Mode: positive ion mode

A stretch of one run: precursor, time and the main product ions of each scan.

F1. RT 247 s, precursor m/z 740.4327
strong (>30%): 184.0726 740.4366
medium (5-30%): 149.0918 185.0752 209.0612 209.1052 303.1613 388.2170 391.2249 395.2042 407.1983 422.1867 431.2243 455.2017 470.2082 471.1839 703.4838 738.4259

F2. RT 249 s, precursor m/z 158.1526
strong (>30%): 158.1522
medium (5-30%): 102.0895
weak (<5%): 124.0061 139.0752

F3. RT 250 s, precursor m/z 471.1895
strong (>30%): 263.0810 471.1882
medium (5-30%): 111.0789 133.0826 133.0957 165.0876 209.0479 213.1083 221.1384 227.0618 227.1241 245.0673 251.1232 289.1159 301.0948 453.2567 455.2290 469.2567

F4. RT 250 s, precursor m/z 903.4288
strong (>30%): 471.1908
medium (5-30%): 227.0594 245.0684 263.0782 301.0950 455.2188 472.1927 903.4332
weak (<5%): 319.1048 901.5454

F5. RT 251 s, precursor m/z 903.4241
strong (>30%): 471.1895
medium (5-30%): 227.0601 245.0665 263.0806 283.0847 301.0955 471.2431 472.1913 473.1926 901.5273
weak (<5%): 165.1222 455.2253

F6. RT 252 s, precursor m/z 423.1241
strong (>30%): 139.1108 235.1296 285.0186 287.0179 421.2194 421.2560 423.1212
medium (5-30%): 109.1027 121.0630 125.0939 140.1155 149.1020 155.1026 156.0117 178.9632 351.2256 405.2337 421.1823

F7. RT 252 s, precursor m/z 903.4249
strong (>30%): 471.1890
medium (5-30%): 227.0584 245.0713 263.0816 301.0877 416.2408 433.2276 455.2166 456.2283 465.2393 472.2029 473.1846 899.5152 900.5135 901.5334 903.4272
weak (<5%): 467.2639 505.2699

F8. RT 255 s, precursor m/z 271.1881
strong (>30%): 271.1892
medium (5-30%): 81.0251 95.0842 97.0999 113.0961 123.0837 127.1109 140.9938 171.1018 191.0823 192.0256 202.1054 235.1673 235.2053 249.1061 252.2044 253.2166 262.1164

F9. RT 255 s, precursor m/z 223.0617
strong (>30%): 109.1040 153.0721 191.0021 193.0486 207.0292 207.1385 208.9992 223.0628
medium (5-30%): 125.0937 132.0916 143.0551 151.0254 152.0267 155.0981 163.1118 177.0937 201.0926 215.0594

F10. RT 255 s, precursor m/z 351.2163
strong (>30%): 351.2125
medium (5-30%): 123.1140 144.0892 174.0624 223.1404 249.1093 333.1570 333.2072 349.1961
weak (<5%): 87.0446 111.1146 155.0666 203.0320 203.1469 224.0589 271.1014 287.1924 336.2212

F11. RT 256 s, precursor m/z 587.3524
strong (>30%): 227.1234 584.3484 585.2897 585.3320 587.3503
medium (5-30%): 89.0546 133.0872 161.0841 173.1197 228.1453 235.1590 281.1646 319.1826 415.2217 553.3433 573.3266 584.3022 584.8470

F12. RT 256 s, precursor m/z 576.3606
strong (>30%): 101.0574 133.0857 153.0926 155.1051 165.0908 177.1092 227.1262 245.1325 269.1902 308.1860 349.1631 363.2137 401.2193 521.3579 559.2867 573.3088 573.3705 574.3078

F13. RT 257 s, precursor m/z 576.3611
strong (>30%): 151.1124 177.1121 186.1306 193.1546 267.1553 290.1568 321.1241 339.1710 351.2096 363.1854 385.2154 417.2280 517.2886 557.3236 573.3441 573.3812 574.3135 574.3647

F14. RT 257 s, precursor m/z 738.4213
strong (>30%): 184.0700 738.4180
medium (5-30%): 149.0587 177.0486 185.0741 290.1586 351.2116 376.6996 447.2203 462.7263 473.2485 563.3474 734.4301 734.9464 735.3992 735.4356 736.1005 736.3988

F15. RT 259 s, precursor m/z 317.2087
strong (>30%): 317.2101
medium (5-30%): 95.0837 123.1132 141.0898 142.1005 143.0852 145.1000 172.0283 201.1290 211.1518 227.0695 230.1218 253.1925 263.1967 298.1487 300.2169 305.1154 315.2323

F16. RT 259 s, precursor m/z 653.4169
strong (>30%): 650.3716 651.3702
medium (5-30%): 89.0581 127.0732 133.0869 161.0932 165.0914 177.1149 209.1236 221.1370 297.1898 307.1908 349.1620 352.2227 381.2252 479.2342 575.3933 617.3329

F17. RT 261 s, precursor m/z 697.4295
strong (>30%): 121.0633 133.0842 184.0703 261.1518 369.1750 409.1659 694.4018 695.3145 695.3861 695.4141
medium (5-30%): 236.1305 251.1254 353.2328 363.1836 441.7459 467.1031 533.6431 695.8833

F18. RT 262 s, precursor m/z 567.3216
strong (>30%): 565.2969 565.3748
medium (5-30%): 87.0405 104.1050 153.0922 163.1127 177.1059 184.0670 219.1245 267.1669 268.1604 291.0800 305.1299 313.1755 363.1774 536.7951 564.2842 564.3562

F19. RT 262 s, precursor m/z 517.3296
strong (>30%): 108.0893 123.0430 125.0956 133.0866 164.0837 171.0976 223.1141 260.1376 291.1565 293.1368 297.1908 319.1563 387.2305 403.2100 501.2763 501.3546 515.2656 515.3018

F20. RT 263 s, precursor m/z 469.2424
strong (>30%): 467.2589 469.2447
medium (5-30%): 99.0409 115.0744 123.0794 125.0974 133.0826 134.1014 143.0732 146.0936 183.0973 227.1258 250.1477 283.1510 430.2743 449.2440 466.1835 466.2481

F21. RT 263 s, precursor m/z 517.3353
strong (>30%): 133.0893 145.1026 207.0719 236.1497 273.1396 297.1394 387.2100 416.8959 448.0490 515.2612 515.3092
medium (5-30%): 102.0686 141.0938 177.0533 207.7756 245.1315 358.1573 480.2982

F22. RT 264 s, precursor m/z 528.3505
strong (>30%): 99.0432 124.0784 125.0939 133.1014 166.0943 177.1102 184.1209 245.0755 252.1238 363.2130 415.2330 473.2631 509.2871 509.3952 520.2047 525.2509 525.3039 526.2785

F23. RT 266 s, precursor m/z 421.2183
strong (>30%): 419.2411 419.2741 421.2205
medium (5-30%): 89.0590 141.0867 151.0759 169.1227 184.0733 233.1119 247.1770 363.2067 374.2053 385.2444 386.2597 401.2293 401.2606 403.2187 419.1892

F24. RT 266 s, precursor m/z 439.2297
strong (>30%): 437.2705 439.2296
medium (5-30%): 83.0075 103.0720 125.0583 139.1121 162.1103 204.1354 220.1515 223.7856 249.1496 251.1214 263.1190 291.1725 294.1101 312.1234 407.2645 436.2716

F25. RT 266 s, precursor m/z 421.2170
strong (>30%): 419.2415 421.2184
medium (5-30%): 189.0390 198.0804 233.1166 247.1299 249.1480 267.1585 369.1977 403.2751
weak (<5%): 83.0865 127.0795 285.0976 317.1783 376.1882 401.2152 401.2576 405.2671

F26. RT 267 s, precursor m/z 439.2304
strong (>30%): 439.2295
medium (5-30%): 89.0571 125.0940 127.1151 137.0923 191.1438 195.0890 209.1162 219.1343 246.1497 255.1410 294.1125 312.1257 401.2691 425.2549 436.2764 437.2285 437.2725

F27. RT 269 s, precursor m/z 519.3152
strong (>30%): 517.2800 517.3164 519.3214
medium (5-30%): 89.0595 125.0964 201.0984 232.0958 233.1489 333.1705 349.1884 359.2361 373.2218 483.3093 501.2469 501.3104 502.3171 503.3315 517.3763

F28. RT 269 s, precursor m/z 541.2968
strong (>30%): 541.3024
medium (5-30%): 89.0595 133.0848 143.1042 159.0325 169.1200 174.0596 185.0983 209.1518 223.1346 355.2098 381.1932 521.9927 538.2531 538.2948 538.3431 539.2403 539.3080

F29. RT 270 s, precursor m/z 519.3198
strong (>30%): 517.2998
medium (5-30%): 107.0834 115.0718 177.1086 209.1140 210.1020 227.1178 333.1635 355.2140 359.2063 373.2283 387.2100 387.2352 419.2424 499.2892 501.3005 502.3157 516.3214

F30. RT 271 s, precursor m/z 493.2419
strong (>30%): 491.2955 493.2420
medium (5-30%): 79.0547 111.0413 143.1051 249.1172 373.2407 473.2568 477.2823 477.3238 490.2830 491.2527
weak (<5%): 205.1263 243.0566 259.1724 307.1911 327.1584 491.3483

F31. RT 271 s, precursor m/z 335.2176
strong (>30%): 335.2194
medium (5-30%): 241.1861 258.1311 317.2105 333.1774 333.2066
weak (<5%): 125.0960 171.0341 173.0864 177.0423 180.0824 184.0726 188.0966 197.1177 216.1084 227.1753 260.1339 275.0444

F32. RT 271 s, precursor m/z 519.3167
strong (>30%): 517.2805 517.3111 519.3239
medium (5-30%): 125.0911 127.1129 143.1023 153.0913 269.1194 349.1804 359.2009 361.1896 363.1823 387.2395 471.2650 483.2968 501.3123 502.3101 516.3063

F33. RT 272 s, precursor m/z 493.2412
strong (>30%): 491.2990 493.2415
medium (5-30%): 93.0680 141.0887 155.1098 181.0859 185.1270 207.1380 211.1290 213.1100 249.1070 267.1718 290.1648 473.3194 475.2993 489.9512 490.2983 491.2560

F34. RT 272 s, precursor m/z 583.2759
strong (>30%): 580.3504 581.3272 581.3697 583.2682
medium (5-30%): 87.0421 133.0837 137.0921 151.0727 195.1052 205.1232 209.1522 211.0984 294.1768 305.1702 341.1701 406.6812 563.3391 581.2719

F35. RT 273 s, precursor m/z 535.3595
strong (>30%): 533.3085
medium (5-30%): 115.0770 125.0956 133.0816 163.1120 211.1049 219.0991 263.1631 335.1859 417.2257 419.2434 435.2332 459.2753 501.3274 515.2958 519.3393 532.2903 533.3770

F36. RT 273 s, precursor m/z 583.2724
strong (>30%): 580.3571 581.2905 581.3418 583.2721
medium (5-30%): 113.0586 123.0790 163.1103 177.1120 183.1028 209.1555 213.1073 349.1925 351.1664 359.2574 409.1761 547.2952 580.0029 580.3018

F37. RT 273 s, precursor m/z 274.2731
strong (>30%): 274.2745
medium (5-30%): 81.0716 88.0747 139.0723 157.0756 159.1174 185.0628 198.1079 209.1544 216.0830 241.1048 250.0992 252.1018 257.1448
weak (<5%): 133.0979 219.0401 239.0464 248.8801

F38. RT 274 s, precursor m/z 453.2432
strong (>30%): 451.2287 451.2675 453.2441
medium (5-30%): 111.0763 116.0763 137.0919 171.1103 180.1364 187.8507 192.0716 203.0989 215.1235 217.0682 243.1628 362.1967 435.2326 435.2696 437.2545

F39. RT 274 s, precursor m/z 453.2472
strong (>30%): 451.2620 453.2462
medium (5-30%): 89.0519 125.0940 133.0532 139.1012 171.1004 181.0781 223.1353 225.0795 229.9778 231.1703 316.1476 335.1824 352.1503 372.2172 385.2311 403.2383

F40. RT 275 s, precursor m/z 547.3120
strong (>30%): 83.0512 157.0833 167.1078 183.0872 213.1105 227.1253 291.1571 359.2057 383.1923 401.2179 529.2960 530.3041 545.2734 545.3445
medium (5-30%): 129.0866 231.1229 342.1980 373.2213

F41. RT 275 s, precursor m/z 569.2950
strong (>30%): 566.3742 567.2747 567.3163 569.2946
medium (5-30%): 123.0797 125.0943 143.1186 151.0838 155.1087 227.1284 241.0908 257.1193 258.1245 395.2129 409.2252 450.2901 551.3190 566.3017

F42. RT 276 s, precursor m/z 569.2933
strong (>30%): 569.2947
medium (5-30%): 381.1884 423.2087 566.3703 566.4683 567.3125 567.3627
weak (<5%): 115.0732 133.0863 181.1033 209.1559 217.1222 243.1517 245.1324 382.1941 533.3454 551.3289 555.3155

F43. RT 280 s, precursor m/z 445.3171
strong (>30%): 445.3138
medium (5-30%): 89.0596 99.0418 102.0657 127.0757 161.1407 179.0822 227.1324 257.1368 273.1166 291.1539 301.1739 363.2082 410.2573 425.2605 442.6933 443.2578 443.3328

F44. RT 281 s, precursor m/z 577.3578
strong (>30%): 89.0559 125.0941 575.3189
medium (5-30%): 101.0616 133.0862 177.1093 213.1104 227.1270 231.1244 237.1467 263.1418 323.2048 335.1794 346.1992 369.1909 401.2199 437.2499 539.2874

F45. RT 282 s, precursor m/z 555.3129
strong (>30%): 555.3153
medium (5-30%): 115.0745 133.0850 177.1049 227.1314 235.1316 260.1378 359.2157 365.2263 383.2141 395.2057 521.3401 537.3409 539.3512 552.2818 552.3268 553.2609 553.3307

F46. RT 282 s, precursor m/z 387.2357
strong (>30%): 387.2360
medium (5-30%): 137.0615 153.0826 209.0946 211.1426 229.0176 232.1801 251.1643 262.1290 263.0853 334.1966 337.1472 343.6686 377.1764 385.2177 385.2653 385.2989 385.6979

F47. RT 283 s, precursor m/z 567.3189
strong (>30%): 564.3556 565.2997 565.3705
medium (5-30%): 80.0536 89.0609 123.0403 143.1062 146.0902 177.1074 184.1239 206.1371 209.0807 211.1747 246.1513 407.2066 458.2019 549.3268 564.9981

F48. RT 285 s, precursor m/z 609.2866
strong (>30%): 609.2870
medium (5-30%): 133.0826 173.1199 177.1087 209.0766 227.1270 227.1571 369.2236 392.6769 421.1765 423.1960 434.2694 557.3464 606.3245 606.3691 607.3036 607.3402 607.3825

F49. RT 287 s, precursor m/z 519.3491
strong (>30%): 517.3123
medium (5-30%): 97.0973 121.0982 125.0942 133.0837 165.1311 175.1231 193.1190 217.1406 253.1584 291.1919 359.2406 459.2772 461.2865 501.3006 501.3452 503.3285 517.2303

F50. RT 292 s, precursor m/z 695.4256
strong (>30%): 695.4152
medium (5-30%): 89.0587 133.0821 143.0844 155.1009 171.1011 184.0716 223.0956 388.2474 401.2248 406.2391 419.2317 455.3023 487.2452 657.4167 692.3885 692.7495 693.3718

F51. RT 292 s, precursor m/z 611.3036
strong (>30%): 611.3066
medium (5-30%): 423.1975 437.2141
weak (<5%): 125.1015 131.0916 133.0876 143.1064 211.0921 227.1265 424.2002 425.2075 438.2143 503.2968 591.3340 608.3549 608.6847 609.3152 609.3940

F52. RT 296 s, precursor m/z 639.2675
strong (>30%): 636.3771 636.4373 637.3301 637.3893 639.2729
medium (5-30%): 117.0901 145.0990 173.0967 191.1293 201.0889 227.1251 241.0760 337.2160 399.2479 415.1632 490.2573 635.3755 635.4294

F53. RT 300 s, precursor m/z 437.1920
strong (>30%): 437.1943
medium (5-30%): 435.2703
weak (<5%): 99.0779 163.0736 169.0992 171.1167 175.0941 201.1641 205.1230 217.1310 231.0715 246.1224 321.1170 321.1692 358.2900 367.1201 419.2657 425.6771

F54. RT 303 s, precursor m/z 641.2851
strong (>30%): 227.1251 453.1824 639.3372 641.2891
medium (5-30%): 107.0834 125.0887 133.0815 149.0924 189.1131 227.0577 245.0674 263.0796 415.2271 454.1784 471.1866 625.3215 637.3860 638.4086

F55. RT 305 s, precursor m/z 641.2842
strong (>30%): 227.1262 641.2830
medium (5-30%): 89.0578 125.0929 133.0789 151.1104 173.1145 203.1204 227.0591 245.0661 263.0778 301.0969 415.1680 453.1803 454.1737 471.1906 639.3260 639.3578

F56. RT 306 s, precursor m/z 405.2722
strong (>30%): 405.2741
medium (5-30%): 144.0800 199.1790 207.1384 223.1311 245.0668 258.1381 259.1519 282.2685 324.1869 341.1295 359.2582 367.6781 369.2271 377.1991 389.1439 389.2624 403.2445

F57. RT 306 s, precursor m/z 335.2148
strong (>30%): 335.2188
medium (5-30%): 121.0666 135.1154 151.1502 163.0251 167.1108 187.1084 201.1535 204.0214 207.0543 223.2097 227.0544 231.1624 248.1181 251.1624 296.1313 333.1667 333.1938

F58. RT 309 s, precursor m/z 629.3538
strong (>30%): 133.0821 249.1486 369.2340 611.3490 626.3229 627.3085 627.3630 629.3490
medium (5-30%): 99.0823 125.0949 142.0928 177.1085 227.1223 245.1364 299.1478 387.2383 441.2374 469.2420

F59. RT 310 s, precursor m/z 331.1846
strong (>30%): 331.1885
medium (5-30%): 95.0845 124.0724 133.0985 137.0991 137.1312 141.1314 181.0553 184.0924 193.1253 238.2308 259.2432 295.1881 296.2487 311.2448 316.1689 322.1550 329.1751

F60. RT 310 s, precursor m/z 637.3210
strong (>30%): 635.3768 635.4222 637.3203
medium (5-30%): 81.0683 89.0588 121.0667 121.0988 133.0921 178.1176 219.1570 333.1722 335.1790 419.2384 533.6646 633.3533 634.3791 635.2938 635.3386

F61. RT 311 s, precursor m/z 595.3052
strong (>30%): 593.3365 595.3099
medium (5-30%): 89.0603 115.0759 125.0956 133.0872 174.1167 177.1121 207.1204 227.1248 283.1523 407.1983 592.3259 592.3694 592.4135
weak (<5%): 213.1082 253.1789 486.7368

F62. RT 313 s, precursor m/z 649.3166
strong (>30%): 649.3201
medium (5-30%): 85.0615 89.0569 101.0602 133.0846 146.0903 177.1116 213.1129 235.0936 237.1624 249.1049 334.2010 335.2234 475.2655 487.3069 646.3872 646.4193 647.3813

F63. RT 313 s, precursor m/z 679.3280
strong (>30%): 184.0701 677.4434 679.3325
medium (5-30%): 97.0704 133.0645 179.1034 183.0945 189.1277 252.1281 268.1550 349.2155 369.2479 435.3306 491.2617 676.3683 677.0790 677.3420 677.4076

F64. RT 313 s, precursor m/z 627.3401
strong (>30%): 89.0572 177.1114 213.1122 227.1275 383.2065 624.0312 625.3222 625.3690
medium (5-30%): 133.0826 163.1101 239.1204 401.2237 437.2175 439.2332 477.9913 521.2967 611.3472 627.3472

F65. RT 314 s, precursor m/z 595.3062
strong (>30%): 595.3088
medium (5-30%): 80.0508 103.0716 115.0762 131.0860 168.1060 177.1113 227.1330 239.1256 337.1660 363.2136 407.2056 452.2652 592.2936 592.3579 593.3649
weak (<5%): 395.2133 421.2144

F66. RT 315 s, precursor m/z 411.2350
strong (>30%): 411.2370
medium (5-30%): 88.0605 95.0427 123.0401 123.1146 175.1173 187.1318 189.0444 201.1263 209.1530 211.0961 219.9458 254.0557 331.0959 333.2005 339.6907 409.0919 409.2640

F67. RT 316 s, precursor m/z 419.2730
strong (>30%): 419.2768
medium (5-30%): 133.0621 137.0935 174.1013 185.1302 191.1399 233.1243 258.1488 264.1228 285.1764 294.7668 370.1971 386.7267 401.2358 416.3688 417.2277 417.2575 417.3013

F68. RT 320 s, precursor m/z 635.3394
strong (>30%): 635.3401
medium (5-30%): 89.0575 171.1033 249.1105 267.1568 317.2109 319.2273 409.2115 447.2430 448.2371 475.2311 476.2345 633.3653
weak (<5%): 115.0736 164.1152 295.1811 320.1308 632.3836

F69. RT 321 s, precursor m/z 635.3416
strong (>30%): 633.3560 635.3409
medium (5-30%): 89.0595 117.0894 133.0835 163.1024 195.1084 249.1083 317.2092 319.2274 323.1897 409.2267 447.2339 623.3826 632.3785 632.4147 633.3118 633.4224

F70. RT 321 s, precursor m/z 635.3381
strong (>30%): 633.3674 635.3420
medium (5-30%): 89.0575 125.0948 133.0886 177.1075 191.1053 205.1230 249.1121 317.2118 319.1931 319.2234 335.2191 387.2393 475.2309 632.3496 632.4046 633.4111

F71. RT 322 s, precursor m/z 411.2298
strong (>30%): 411.2337
medium (5-30%): 409.2734
weak (<5%): 81.0594 132.9718 167.1059 169.0998 233.1598 257.0483 263.1346 273.1187 273.2683 351.1143 353.1953 371.1089 394.2245 401.2706 405.1676 409.3168

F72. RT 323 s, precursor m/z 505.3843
strong (>30%): 350.3120 503.3477 505.3851
medium (5-30%): 83.0482 135.1164 181.0742 225.0981 226.1028 342.2675 349.1989 351.3164 352.3275 503.2969 503.4200
weak (<5%): 189.1141 281.2927 293.2532 361.2393

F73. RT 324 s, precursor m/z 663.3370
strong (>30%): 663.3378
medium (5-30%): 249.1067 475.2292 661.3961
weak (<5%): 109.0740 133.0839 143.1078 151.0781 177.1069 221.1386 333.3987 437.2203 476.2339 477.2357 488.3088 660.3824 660.4312 661.4432

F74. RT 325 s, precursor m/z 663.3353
strong (>30%): 663.3363
medium (5-30%): 115.0726 177.1093 184.0686 249.1097 445.2594 475.2256 655.4071 660.3901 661.3853
weak (<5%): 89.0581 227.1256 291.1772 335.1489 365.2500 415.2312 476.2260 655.7792
